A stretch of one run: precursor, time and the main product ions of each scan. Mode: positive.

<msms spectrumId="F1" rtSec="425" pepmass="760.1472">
<moz>184.0738 185.0765 742.6329</moz>
<rel>999 145 46</rel>
</msms>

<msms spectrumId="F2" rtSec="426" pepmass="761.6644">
<moz>184.0737 185.0766</moz>
<rel>999 75</rel>
</msms>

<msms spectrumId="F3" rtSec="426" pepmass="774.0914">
<moz>184.0734 185.0765 186.0775 612.5937 631.5597 632.5634 633.5576 731.4985</moz>
<rel>999 205 53 47 62 98 146 134</rel>
</msms>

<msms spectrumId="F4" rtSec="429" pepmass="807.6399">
<moz>184.0727 264.2676 504.3422 506.3596 605.5499 624.5704 627.5905 638.5644 665.4510 666.5560 667.5644 748.5554 788.6168 789.6424</moz>
<rel>314 162 245 226 114 406 422 128 118 848 593 785 238 999</rel>
</msms>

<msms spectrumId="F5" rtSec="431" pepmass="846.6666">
<moz>184.0743 788.6179 846.6704</moz>
<rel>104 999 215</rel>
</msms>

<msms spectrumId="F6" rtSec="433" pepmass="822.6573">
<moz>184.0736 681.5786 682.5801 811.6627 822.6508</moz>
<rel>136 118 5 7 999</rel>
</msms>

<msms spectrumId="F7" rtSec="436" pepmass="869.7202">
<moz>184.0723 684.5959 811.6687 869.7144</moz>
<rel>158 148 999 153</rel>
</msms>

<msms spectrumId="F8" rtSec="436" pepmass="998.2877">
<moz>267.0002 281.0514 341.0173 355.0722 356.0714 371.1012 429.0912 445.1189 503.1035 519.1299 720.5407 940.6907 963.2481 998.2894</moz>
<rel>15 52 48 160 14 181 121 105 59 20 16 32 103 999</rel>
</msms>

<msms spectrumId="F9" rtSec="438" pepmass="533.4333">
<moz>143.0148 144.0222 329.2111 329.2289 330.2186 516.4158</moz>
<rel>208 84 138 88 285 999</rel>
</msms>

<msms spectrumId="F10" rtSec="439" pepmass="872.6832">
<moz>184.0725 814.6318 872.6758</moz>
<rel>102 999 429</rel>
</msms>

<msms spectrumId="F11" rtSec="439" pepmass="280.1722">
<moz>121.0285 149.0238 150.0269 205.0859 206.0898</moz>
<rel>48 999 971 49 172</rel>
</msms>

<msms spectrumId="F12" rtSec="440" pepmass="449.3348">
<moz>59.0619 162.9482 264.2661 410.8062 419.2995 419.3117 419.8164 449.3390</moz>
<rel>541 47 34 23 29 142 126 999</rel>
</msms>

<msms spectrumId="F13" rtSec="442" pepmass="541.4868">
<moz>111.1149 211.0935 285.2402 285.2590 301.1456 313.2723 313.2894 523.4659 524.3851 541.4854</moz>
<rel>46 64 198 194 57 422 107 999 50 115</rel>
</msms>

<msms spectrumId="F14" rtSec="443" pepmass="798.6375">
<moz>184.0727 391.2817 655.5672 656.5730 657.5710</moz>
<rel>459 62 72 126 999</rel>
</msms>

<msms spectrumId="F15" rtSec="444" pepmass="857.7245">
<moz>184.0727 799.6676</moz>
<rel>144 999</rel>
</msms>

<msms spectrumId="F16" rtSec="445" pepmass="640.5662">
<moz>123.1142 436.4176 502.4597 525.4996 549.5410 558.5111 558.5440 605.5247 606.5464 640.5724</moz>
<rel>66 194 356 53 65 76 67 999 40 465</rel>
</msms>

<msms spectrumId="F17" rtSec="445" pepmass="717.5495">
<moz>184.0752 313.2794 325.2731 326.2816 339.2893 340.2935 353.3033 354.3085 378.2764 379.2875 392.2928 393.2900 576.5429 603.5377</moz>
<rel>279 176 326 253 942 999 268 270 480 367 256 181 827 206</rel>
</msms>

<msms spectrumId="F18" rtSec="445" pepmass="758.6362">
<moz>184.0721 264.2687 367.2889 393.3066 394.3273 578.5643 599.5919 615.5789 616.5803 617.5398 617.5734 617.6159 740.6181 740.6411</moz>
<rel>999 72 79 113 72 74 169 77 158 292 855 156 108 170</rel>
</msms>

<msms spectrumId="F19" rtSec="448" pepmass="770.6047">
<moz>565.5580 587.5397 629.5534 711.5255 770.6005</moz>
<rel>28 11 109 194 999</rel>
</msms>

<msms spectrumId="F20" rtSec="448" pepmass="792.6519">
<moz>184.0736 264.2673 265.2718 361.2679 378.2791 387.2899 401.3030 406.3081 415.3221 606.5505 607.5587 651.5513 734.5735 792.6414</moz>
<rel>92 13 12 13 19 74 11 27 59 11 118 120 51 999</rel>
</msms>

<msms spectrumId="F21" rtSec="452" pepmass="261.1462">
<moz>98.9790 99.9822 140.0037 141.0081 159.0001 159.0331 160.0040 160.0400 180.1108 201.0275 201.0609</moz>
<rel>999 370 504 98 674 455 208 379 110 233 350</rel>
</msms>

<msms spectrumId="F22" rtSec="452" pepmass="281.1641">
<moz>121.0313 149.0235 150.0266 151.0286 206.0898 207.0901 281.1659</moz>
<rel>48 572 836 999 69 183 281</rel>
</msms>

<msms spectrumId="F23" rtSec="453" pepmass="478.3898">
<moz>88.1138 478.3918</moz>
<rel>953 999</rel>
</msms>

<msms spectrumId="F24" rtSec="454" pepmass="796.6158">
<moz>184.0735 264.2664 598.5953 616.6014 655.5670 737.5392 778.6545</moz>
<rel>83 121 81 330 999 70 654</rel>
</msms>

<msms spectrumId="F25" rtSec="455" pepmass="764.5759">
<moz>101.1054 102.1284 184.0734 495.2627 551.3284 579.5083 579.5362 607.3898 607.4299 623.5003 663.4615 706.5535 764.5772</moz>
<rel>13 71 39 18 28 14 228 49 10 17 221 48 999</rel>
</msms>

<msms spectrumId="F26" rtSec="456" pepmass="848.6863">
<moz>184.0726 707.5959 790.6287</moz>
<rel>152 306 999</rel>
</msms>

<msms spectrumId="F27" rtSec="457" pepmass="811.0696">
<moz>184.0729 626.5773 627.5862 628.5897 630.6116 649.6194 652.5876 670.5787 750.5782 751.5811 752.5815 776.5936 787.6678</moz>
<rel>521 163 593 311 53 40 50 81 175 642 999 169 821</rel>
</msms>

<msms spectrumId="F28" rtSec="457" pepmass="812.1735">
<moz>184.0728 627.5341 751.5693 752.5911 753.5424 753.5820 776.5991 777.5852 787.6701 788.6761 789.6913 809.6537 810.6533 812.1614</moz>
<rel>716 610 137 119 141 271 112 188 743 599 129 824 999 288</rel>
</msms>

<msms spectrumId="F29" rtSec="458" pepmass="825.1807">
<moz>184.0734 683.5928 684.6024 776.5928 777.5928 813.6840 814.6827 825.1686</moz>
<rel>299 175 999 45 44 142 184 50</rel>
</msms>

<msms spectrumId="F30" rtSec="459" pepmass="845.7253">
<moz>184.0727 787.6694 845.7193</moz>
<rel>177 999 212</rel>
</msms>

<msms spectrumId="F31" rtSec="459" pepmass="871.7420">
<moz>184.0733 813.6837 871.7384</moz>
<rel>159 999 158</rel>
</msms>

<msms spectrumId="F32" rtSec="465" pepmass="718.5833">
<moz>184.0727 313.2744 327.2916 341.3055 355.3179 364.2571 378.2784 406.3073 577.5330 603.5354 611.2675 701.5210</moz>
<rel>84 194 82 131 102 52 43 112 405 999 41 77</rel>
</msms>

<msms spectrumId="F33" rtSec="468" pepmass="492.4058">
<moz>102.1286 251.0418 363.1697 391.2849 411.0893 419.2404 475.2799 475.3036 492.4022</moz>
<rel>999 54 89 117 63 57 58 256 501</rel>
</msms>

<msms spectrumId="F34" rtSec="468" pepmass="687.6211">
<moz>59.0629 149.0224 167.0360 279.1594 280.1608 313.2697 314.2735 339.2969 340.2975 391.2849 392.2828 551.4977 652.5278 670.5704</moz>
<rel>96 584 133 486 289 251 133 140 102 691 999 85 86 181</rel>
</msms>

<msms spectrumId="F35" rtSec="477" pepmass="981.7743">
<moz>184.0726 413.2654 591.4961 627.5248 894.6905 921.6168 921.6509 921.6776 981.7658</moz>
<rel>38 475 286 32 449 33 25 42 999</rel>
</msms>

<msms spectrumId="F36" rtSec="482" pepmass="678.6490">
<moz>59.0632 184.0740 563.4985 563.5635 580.5464 602.5579 602.5865 605.5078 620.5829 643.5958 661.4577 661.4810 661.5978 678.6452</moz>
<rel>76 19 52 16 38 10 24 10 12 14 17 14 19 999</rel>
</msms>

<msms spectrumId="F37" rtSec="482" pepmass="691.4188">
<moz>264.2668 301.1398 413.2660 576.5118 628.6109 646.6130 691.4219</moz>
<rel>43 336 999 57 176 73 317</rel>
</msms>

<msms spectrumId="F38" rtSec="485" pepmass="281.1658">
<moz>121.0279 123.0344 149.0233 150.0261 151.0284 206.0878 207.0915 281.1661</moz>
<rel>41 46 583 742 999 97 197 251</rel>
</msms>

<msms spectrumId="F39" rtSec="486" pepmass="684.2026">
<moz>147.0645 207.0307 221.0845 267.0075 281.0491 341.0152 355.0694 400.9779 429.0887 445.1175 475.0063 489.0502 651.1727 684.2036</moz>
<rel>10 25 42 11 31 162 102 23 236 12 9 10 15 999</rel>
</msms>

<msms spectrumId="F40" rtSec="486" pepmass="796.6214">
<moz>307.3029 363.2714 392.2887 405.3305 419.3506 434.3426 523.4709 551.4927 655.5344 655.5708 655.6149 747.4950 779.6768 796.6161</moz>
<rel>20 39 101 133 44 14 30 16 17 271 42 14 21 999</rel>
</msms>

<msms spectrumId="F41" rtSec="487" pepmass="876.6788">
<moz>184.0729 577.5175 817.7029 818.6826</moz>
<rel>132 41 86 999</rel>
</msms>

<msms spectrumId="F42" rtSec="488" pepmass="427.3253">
<moz>118.9184 136.9289 162.9455 184.0758 185.1165 222.0274 244.1434 264.2678 295.2077 406.3282 418.3231 418.8149 418.8373 427.3286</moz>
<rel>30 33 178 23 45 41 22 178 22 31 422 68 75 999</rel>
</msms>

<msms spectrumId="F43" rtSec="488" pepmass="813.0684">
<moz>184.0731 627.5368 628.5363 633.6403 650.6541 795.6862</moz>
<rel>999 191 405 70 80 88</rel>
</msms>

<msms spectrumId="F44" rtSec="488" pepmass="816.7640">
<moz>124.9998 184.0727 185.0754 798.6943 814.0976</moz>
<rel>77 999 423 259 104</rel>
</msms>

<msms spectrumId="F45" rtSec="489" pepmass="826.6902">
<moz>184.0731 654.6129 685.6133 778.6108 779.6154 815.7050 816.7026</moz>
<rel>257 179 60 302 90 999 338</rel>
</msms>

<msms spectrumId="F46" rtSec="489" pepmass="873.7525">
<moz>184.0731 815.6996</moz>
<rel>168 999</rel>
</msms>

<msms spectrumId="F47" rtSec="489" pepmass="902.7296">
<moz>184.0732 815.7002 844.6802 902.7286</moz>
<rel>121 252 999 496</rel>
</msms>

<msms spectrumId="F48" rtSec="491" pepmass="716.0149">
<moz>59.0647 184.0727 185.0764 356.9867 385.0025 575.5107 601.5177 609.2643 681.6038 699.5085 716.0173</moz>
<rel>19 352 25 33 16 77 153 41 39 28 999</rel>
</msms>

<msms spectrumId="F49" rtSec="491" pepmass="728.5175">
<moz>184.0744 185.0756 365.3021 450.3686 455.3414 545.4543 613.5369 613.5736 669.5004 711.5156 726.1946 728.5243</moz>
<rel>306 13 15 17 27 28 51 31 27 17 16 999</rel>
</msms>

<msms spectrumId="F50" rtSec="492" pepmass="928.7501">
<moz>184.0728 870.6957 928.7382</moz>
<rel>69 999 523</rel>
</msms>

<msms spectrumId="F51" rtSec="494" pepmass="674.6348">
<moz>313.2732 387.3094 639.5922</moz>
<rel>112 64 999</rel>
</msms>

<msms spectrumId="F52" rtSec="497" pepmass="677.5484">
<moz>184.0738 264.2675 287.2344 292.2935 355.3203 356.3264 362.2811 579.5355 604.5162 641.6523 642.5667 642.6124 659.6490 660.5564</moz>
<rel>56 71 66 57 122 231 48 999 68 72 92 147 483 119</rel>
</msms>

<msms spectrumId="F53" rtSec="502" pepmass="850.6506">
<moz>149.0231 205.0874 279.1589 313.2690 537.5247 551.5043 555.5383 577.5197 850.6547</moz>
<rel>14 12 34 9 16 114 13 198 999</rel>
</msms>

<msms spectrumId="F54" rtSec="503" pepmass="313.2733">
<moz>57.0735 71.0879 83.0876 85.1020 91.0555 95.0854 149.0231 205.0853 239.0656 239.2325 257.2431 313.2740</moz>
<rel>35 26 13 19 291 15 327 96 19 21 43 999</rel>
</msms>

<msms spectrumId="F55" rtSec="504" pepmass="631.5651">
<moz>252.2686 253.2721 264.2686 265.2725 282.2791 283.2833 389.3044 601.6115 613.6106</moz>
<rel>90 70 999 816 175 127 47 117 519</rel>
</msms>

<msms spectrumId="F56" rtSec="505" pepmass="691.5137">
<moz>184.0737 301.1407 315.2694 316.2711 341.3040 342.3080 389.3025 390.3093 413.2657 576.5057 605.6052 656.5654 674.5764 691.5131</moz>
<rel>156 266 59 50 158 162 117 139 999 62 78 202 490 386</rel>
</msms>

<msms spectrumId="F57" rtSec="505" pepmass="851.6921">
<moz>425.3967 551.5066 552.5039 577.5231 578.5203 668.6316 671.6183 710.6174 711.6332 792.6271 800.6370 816.6592 834.7019 851.6901</moz>
<rel>16 56 73 96 174 76 19 13 88 149 13 28 11 999</rel>
</msms>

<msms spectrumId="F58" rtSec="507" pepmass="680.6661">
<moz>59.0635 264.2689 439.2053 495.2690 551.3310 565.5187 604.6056 607.3926 622.6123 663.4539 678.5009 680.6669</moz>
<rel>146 15 13 41 50 17 47 62 13 223 9 999</rel>
</msms>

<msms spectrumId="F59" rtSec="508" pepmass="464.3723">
<moz>74.0983 88.1121 102.1244 301.1519 343.0159 381.2103 447.1166 447.3642 464.3745</moz>
<rel>609 47 29 29 31 69 48 59 999</rel>
</msms>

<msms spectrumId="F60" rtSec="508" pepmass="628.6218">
<moz>313.2730 327.2894 341.3043 355.3203 383.3151 411.3445 467.4142 593.5545 610.6161 611.5489 628.6165</moz>
<rel>35 95 80 32 17 22 19 237 11 19 999</rel>
</msms>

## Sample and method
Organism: Mus musculus
This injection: method: QTOF positive mode; material: macrophages; genotype: RAGE knockout; treatment: BSA (control)
Title: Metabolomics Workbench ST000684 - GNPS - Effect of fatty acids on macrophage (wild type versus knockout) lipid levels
